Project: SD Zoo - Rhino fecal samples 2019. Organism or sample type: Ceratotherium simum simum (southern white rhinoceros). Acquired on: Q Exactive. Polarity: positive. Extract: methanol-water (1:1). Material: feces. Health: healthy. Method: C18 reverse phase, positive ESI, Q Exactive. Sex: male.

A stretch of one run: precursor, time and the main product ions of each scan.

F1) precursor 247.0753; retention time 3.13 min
mz,intensity
83.0489,8
105.0699,9
119.0855,12
124.0762,8
124.0869,14
125.0836,6
133.1007,7
145.1012,8
147.0556,8
174.1273,9
187.0752,7
187.1481,7
229.1228,9
247.0758,100

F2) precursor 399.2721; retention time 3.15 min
mz,intensity
90.0090,3
287.2633,4
381.1872,7
381.2608,4
399.2762,100

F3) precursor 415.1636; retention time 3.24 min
mz,intensity
89.0597,7
123.0415,4
133.0857,3
209.0784,5
227.0588,28
245.0696,100
246.0737,5
263.0802,72
353.2656,4
397.2577,5
415.1616,28

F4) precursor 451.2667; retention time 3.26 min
mz,intensity
56.9241,5
161.7957,5
352.0978,6
408.0984,6
451.2664,100

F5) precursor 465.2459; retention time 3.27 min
mz,intensity
63.0048,5
95.0655,8
112.1514,7
137.9602,7
239.9953,7
317.9365,8
344.3026,8
369.9911,8
447.2370,12
465.2431,100

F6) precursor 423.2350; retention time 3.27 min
mz,intensity
52.0595,4
53.9041,5
105.0580,6
237.0905,5
405.2256,14
423.2375,100

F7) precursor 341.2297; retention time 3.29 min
mz,intensity
69.0704,3
83.0854,3
93.9985,3
97.0647,5
107.0491,5
107.0854,3
200.0377,3
209.0782,4
277.1224,4
323.1854,4
341.2303,100

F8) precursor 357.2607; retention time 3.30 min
mz,intensity
81.0702,13
123.0415,15
123.1167,8
137.0578,12
143.0939,8
184.2106,7
197.0764,10
209.0782,13
250.1535,14
259.0282,8
262.0622,9
294.7384,7
302.9937,8
357.2617,100

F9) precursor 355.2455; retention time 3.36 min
mz,intensity
82.8832,2
95.0853,3
111.0812,3
133.1022,3
144.9679,3
174.1912,2
236.7751,3
305.1523,3
319.1681,3
337.2004,4
337.2363,5
355.2460,100

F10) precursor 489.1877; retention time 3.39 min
mz,intensity
64.8938,5
89.0600,12
102.0925,5
109.0657,6
140.1432,8
371.8447,8
478.1152,7
489.1867,100

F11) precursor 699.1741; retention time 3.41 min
mz,intensity
204.0627,8
249.0431,7
267.0551,4
299.0950,5
325.0748,33
326.0795,4
343.0856,49
344.0888,4
361.0987,4
361.1736,31
369.0643,73
370.0693,7
387.0751,100
388.0764,8

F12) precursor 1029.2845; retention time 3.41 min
mz,intensity
62.9098,5
232.1469,5
234.1909,5
249.0440,5
310.9301,5
325.0747,30
343.0854,38
369.0649,90
370.0678,5
382.7550,5
387.0753,100
388.0788,8
654.7546,6
814.4169,6

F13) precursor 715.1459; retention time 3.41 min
mz,intensity
78.9181,3
100.8734,3
337.0178,6
339.0322,14
349.0147,7
355.0267,4
357.0389,4
367.0261,30
368.0294,5
385.0373,100
386.0394,11
403.0473,13
536.4402,4

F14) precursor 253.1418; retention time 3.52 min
mz,intensity
81.0700,9
95.0857,8
97.0651,15
105.0700,9
107.0493,16
119.0854,9
121.1010,12
139.0753,9
195.0992,7
207.1389,8
225.0776,8
235.1314,8
235.1706,9
253.1406,100

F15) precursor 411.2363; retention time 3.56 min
mz,intensity
51.0768,2
59.0604,3
85.9918,3
217.7712,3
226.1809,3
281.8162,3
349.2342,3
358.0142,3
393.2264,8
411.2320,100

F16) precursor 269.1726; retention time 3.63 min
mz,intensity
67.0549,7
69.0704,7
81.0700,11
95.0855,17
107.0490,9
109.1015,7
123.0418,9
141.1669,6
149.0958,7
159.1168,8
205.1227,9
215.1783,8
251.2025,12
269.1724,100

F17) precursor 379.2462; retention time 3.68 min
mz,intensity
84.0294,3
107.0854,3
109.1018,3
317.1727,3
361.1983,7
379.2460,100

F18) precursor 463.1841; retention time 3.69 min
mz,intensity
107.0494,6
243.1931,5
445.2181,6
463.1799,100

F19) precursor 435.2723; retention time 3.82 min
mz,intensity
65.9512,3
92.9129,4
107.0491,35
311.0547,9
323.0563,11
327.2701,5
399.0862,14
417.0985,30
417.2225,10
435.2724,100

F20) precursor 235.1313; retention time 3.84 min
mz,intensity
81.0702,13
84.9597,10
93.0700,15
105.0697,13
107.0857,15
119.0856,10
121.1011,17
133.1014,13
157.1007,9
161.1323,12
175.1118,11
175.1480,14
217.1590,9
235.1305,100

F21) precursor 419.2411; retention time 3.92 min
mz,intensity
119.0849,5
121.8524,4
123.0418,11
123.9407,5
124.1316,6
125.0958,7
133.1012,7
137.0582,7
401.2296,9
419.2425,100

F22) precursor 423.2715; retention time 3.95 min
mz,intensity
62.9211,59
95.0853,100

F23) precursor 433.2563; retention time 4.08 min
mz,intensity
56.0786,5
123.0417,14
133.0652,6
142.0608,6
147.0799,8
175.0755,74
253.0861,8
379.1316,7
397.1423,37
398.1426,6
415.1541,100
416.1579,20
423.3971,6
433.2592,81

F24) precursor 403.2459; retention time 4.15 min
mz,intensity
87.9447,6
101.8935,7
109.1014,7
119.0856,12
123.0420,8
181.0819,6
182.0280,7
239.1085,8
403.2491,100

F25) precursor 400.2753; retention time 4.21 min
mz,intensity
59.9411,5
95.0857,7
123.0416,13
124.0333,6
128.1063,6
133.1016,5
137.0573,5
159.1179,6
163.0767,6
181.0845,5
197.0787,8
343.1508,7
390.9038,6
400.2748,100

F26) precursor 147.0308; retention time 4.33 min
mz,intensity
91.0543,7
97.0077,4
105.0700,4
119.0492,12
119.0854,5
122.0192,5
123.9644,12
124.0149,100
142.0255,13
147.0311,3

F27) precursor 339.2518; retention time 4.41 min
mz,intensity
81.0701,12
93.0699,8
95.0854,13
109.1014,15
119.0855,8
121.1012,8
123.1168,10
147.1166,8
209.0791,11
303.2313,13
307.8887,7
321.2441,9
334.0711,7
339.2508,100

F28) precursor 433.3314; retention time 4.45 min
mz,intensity
81.0701,71
93.0700,10
95.0857,15
99.0805,100
105.0699,10
107.0855,14
109.1015,15
121.1015,10
147.1169,12
175.1122,17
287.1998,11
397.3108,24
415.3206,11
433.3373,74

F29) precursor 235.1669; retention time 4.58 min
mz,intensity
79.1063,5
84.9598,7
93.0696,6
95.0854,8
101.8974,5
107.0853,7
119.0855,9
133.1011,8
175.1486,7
189.0442,7
193.9304,7
230.9567,8
235.1672,100

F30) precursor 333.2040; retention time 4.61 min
mz,intensity
85.0655,7
112.8478,7
147.1175,8
159.1169,8
315.2312,8
333.2039,100

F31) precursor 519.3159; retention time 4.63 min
mz,intensity
56.9070,3
73.9224,4
74.9184,4
107.9909,4
121.1011,6
447.2924,84
448.2975,10
519.3165,100

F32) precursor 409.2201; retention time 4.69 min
mz,intensity
60.0364,5
79.9357,5
81.0698,7
81.9914,5
93.0702,6
95.0854,7
181.0843,7
296.1461,10
409.2157,100

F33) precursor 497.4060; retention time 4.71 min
mz,intensity
59.0498,4
72.0810,9
114.1025,14
143.1182,5
410.3262,13
434.3390,8
497.4055,100

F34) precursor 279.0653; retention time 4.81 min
mz,intensity
67.0545,4
69.0339,2
81.0702,8
95.0857,5
107.0853,3
109.1011,2
123.0786,2
123.1166,3
133.0645,5
137.1319,3
149.0236,5
219.0570,8
279.0652,100

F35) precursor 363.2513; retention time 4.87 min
mz,intensity
50.9064,61
193.0831,96
269.2996,75
342.8690,100

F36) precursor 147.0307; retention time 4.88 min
mz,intensity
64.9277,3
97.0076,5
119.0490,5
119.0856,3
122.0192,6
123.9643,14
124.0149,100
142.0256,15
147.0310,4

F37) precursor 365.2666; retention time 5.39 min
mz,intensity
70.9859,3
72.9445,3
103.9995,3
113.9798,4
123.0413,5
151.8689,4
322.8672,4
365.2661,100

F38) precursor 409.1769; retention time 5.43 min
mz,intensity
94.9788,7
123.0414,12
159.1166,8
237.1108,10
254.2476,9
306.3661,8
355.2991,8
406.2755,7
409.1757,100

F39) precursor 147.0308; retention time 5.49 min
mz,intensity
64.9276,5
97.0077,4
119.0492,5
122.0195,5
123.9644,25
124.0150,100
142.0256,13
147.0310,3

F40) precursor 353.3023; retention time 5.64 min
mz,intensity
59.0495,8
81.0700,7
89.0214,6
95.0854,11
103.0755,16
109.1006,8
123.0411,9
129.0937,7
178.0558,6
181.0835,12
209.0785,7
261.2206,14
339.2277,7
353.3031,100

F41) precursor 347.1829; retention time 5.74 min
mz,intensity
144.0385,7
180.0232,8
240.9200,7
322.2132,9
347.1830,100

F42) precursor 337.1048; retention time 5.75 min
mz,intensity
53.0166,4
64.9777,4
337.1036,100

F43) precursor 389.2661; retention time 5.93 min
mz,intensity
192.0543,6
267.2415,6
364.3153,6
371.2551,10
389.2669,100

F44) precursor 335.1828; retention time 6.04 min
mz,intensity
70.0449,7
335.1828,100

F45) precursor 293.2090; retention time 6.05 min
mz,intensity
76.0559,3
81.0699,5
95.0854,6
109.1013,4
135.1166,4
137.0965,3
179.0676,3
235.0938,8
237.1101,3
256.1601,3
266.8698,3
293.2084,100

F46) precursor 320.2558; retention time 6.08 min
mz,intensity
51.0455,5
53.9300,5
82.8974,6
107.0863,7
320.2565,100

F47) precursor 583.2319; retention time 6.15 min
mz,intensity
100.9482,6
154.0027,6
163.0749,6
181.0499,31
195.0656,7
198.9745,5
207.0653,80
221.0809,16
235.0603,100
236.0642,7
249.0762,9
430.5073,5
485.2205,6
489.1596,5

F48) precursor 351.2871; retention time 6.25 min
mz,intensity
89.1078,4
123.0416,15
125.0569,4
136.0525,5
137.0564,7
138.0495,15
179.0681,5
237.1111,5
293.1364,14
351.2868,100

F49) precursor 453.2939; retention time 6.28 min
mz,intensity
95.0856,5
123.0416,6
128.0318,14
156.9550,4
267.0458,4
299.2588,9
316.3619,5
366.2629,16
370.2193,5
393.1253,5
453.2942,100

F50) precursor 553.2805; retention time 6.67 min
mz,intensity
90.9252,4
93.9535,3
110.8702,3
121.9182,4
123.0414,5
131.0481,3
158.9562,3
423.2565,5
435.2177,4
472.1495,4
523.2705,25
524.2729,7
525.2827,5
553.2812,100

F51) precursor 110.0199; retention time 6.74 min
mz,intensity
67.0545,6
77.9988,6
81.0700,5
87.0041,100
88.0042,4
96.0093,15

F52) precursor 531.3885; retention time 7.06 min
mz,intensity
80.0825,5
103.1029,6
123.0414,10
531.3861,100

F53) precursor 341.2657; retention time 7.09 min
mz,intensity
81.0702,3
95.0854,5
107.9837,2
123.0415,5
135.1165,2
165.8050,2
181.0840,4
183.0621,3
193.0834,3
209.0778,3
283.7350,2
341.2665,100

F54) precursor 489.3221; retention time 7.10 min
mz,intensity
51.9288,16
67.0748,20
101.8822,21
137.0574,18
139.0253,18
258.9805,20
394.4099,23
471.3062,100

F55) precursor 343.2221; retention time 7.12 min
mz,intensity
123.0422,14
156.9089,6
177.1647,7
336.0175,7
343.2224,100

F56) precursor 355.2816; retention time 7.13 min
mz,intensity
69.0703,4
84.8691,5
98.1250,5
123.0420,10
127.1527,6
355.2824,100

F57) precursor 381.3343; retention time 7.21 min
mz,intensity
81.0701,8
109.1013,6
123.0418,13
135.0419,5
137.0573,10
143.9586,6
159.1165,6
169.1678,6
177.0893,8
193.0835,11
195.0997,7
209.0778,13
237.1102,10
381.3346,100

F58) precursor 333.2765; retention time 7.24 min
mz,intensity
57.0704,6
71.0859,8
80.8801,5
89.0599,10
90.9547,5
133.0863,6
143.0710,5
296.1771,6
333.2764,100

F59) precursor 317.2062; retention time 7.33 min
mz,intensity
54.0788,5
69.0703,12
73.9303,6
83.0856,7
89.0556,6
293.2426,8
317.2072,100

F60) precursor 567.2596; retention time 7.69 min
mz,intensity
221.0178,7
344.9653,5
407.2225,6
436.2569,6
495.2785,22
523.2701,27
524.2722,12
539.2637,13
540.2651,9
567.2595,100
